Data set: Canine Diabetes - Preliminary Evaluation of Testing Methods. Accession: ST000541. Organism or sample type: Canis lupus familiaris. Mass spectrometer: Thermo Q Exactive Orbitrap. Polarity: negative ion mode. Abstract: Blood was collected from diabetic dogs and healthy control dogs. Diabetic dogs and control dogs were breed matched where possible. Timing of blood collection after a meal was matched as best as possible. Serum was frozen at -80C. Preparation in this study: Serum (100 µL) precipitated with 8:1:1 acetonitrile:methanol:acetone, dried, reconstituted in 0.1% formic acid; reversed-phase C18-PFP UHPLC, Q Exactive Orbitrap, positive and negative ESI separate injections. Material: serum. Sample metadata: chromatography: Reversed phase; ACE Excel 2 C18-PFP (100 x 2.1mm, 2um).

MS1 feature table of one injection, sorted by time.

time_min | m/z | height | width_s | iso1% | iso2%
0.65 | 931.8109 | 2.1e5 | 1 | - | -
0.65 | 863.8247 | 2.0e5 | 1 | - | -
0.65 | 902.8293 | 1.9e5 | 2 | - | -
0.65 | 897.8185 | 1.7e5 | 1 | - | -
0.65 | 929.3359 | 1.6e5 | 2 | - | -
0.65 | 98.9556 | 1.3e5 | 1 | - | -
0.65 | 208.9375 | 1.3e5 | 1 | - | -
0.65 | 965.8058 | 1.2e5 | 1 | - | -
0.65 | 944.8069 | 1.2e5 | 1 | - | -
0.65 | 388.8755 | 1.1e5 | 1 | - | -
0.65 | 298.9063 | 1.0e5 | 1 | - | -
0.65 | 830.3332 | 9.6e4 | 1 | - | -
0.65 | 456.8631 | 9.1e4 | 1 | - | -
0.65 | 769.8312 | 8.8e4 | 1 | - | -
0.65 | 767.3548 | 8.2e4 | 1 | 84 | -
0.65 | 338.8777 | 8.1e4 | 1 | - | -
0.65 | 803.8233 | 8.0e4 | 1 | - | -
0.65 | 796.3383 | 7.7e4 | 1 | - | -
0.65 | 837.8177 | 7.6e4 | 1 | - | -
0.65 | 814.7899 | 7.5e4 | 1 | - | -
0.65 | 256.9124 | 7.4e4 | 1 | - | -
0.65 | 699.3688 | 7.1e4 | 1 | 54 | -
0.65 | 524.8512 | 7.1e4 | 1 | - | -
0.65 | 733.3599 | 7.1e4 | 1 | - | -
0.65 | 869.3347 | 6.9e4 | 1 | - | -
0.65 | 864.3246 | 6.8e4 | 1 | - | -
0.65 | 662.8404 | 5.2e5 | 1 | 13 | -
0.65 | 730.8287 | 5.1e5 | 1 | - | -
0.65 | 264.9342 | 4.5e5 | 2 | - | -
0.65 | 761.8431 | 3.4e5 | 1 | 21 | -
0.65 | 232.9349 | 3.0e5 | 1 | - | -
0.65 | 693.8570 | 2.7e5 | 1 | 17 | -
0.65 | 829.8313 | 2.4e5 | 1 | - | -
0.65 | 659.8607 | 1.8e5 | 1 | - | -
0.65 | 113.9808 | 1.4e5 | 2 | - | -
0.65 | 196.9468 | 9.3e4 | 1 | - | -
0.65 | 166.9433 | 8.1e4 | 1 | - | -
0.66 | 753.8524 | 2.8e5 | 1 | - | -
0.66 | 719.8599 | 2.7e5 | 1 | - | -
0.66 | 651.8704 | 1.8e5 | 1 | - | -
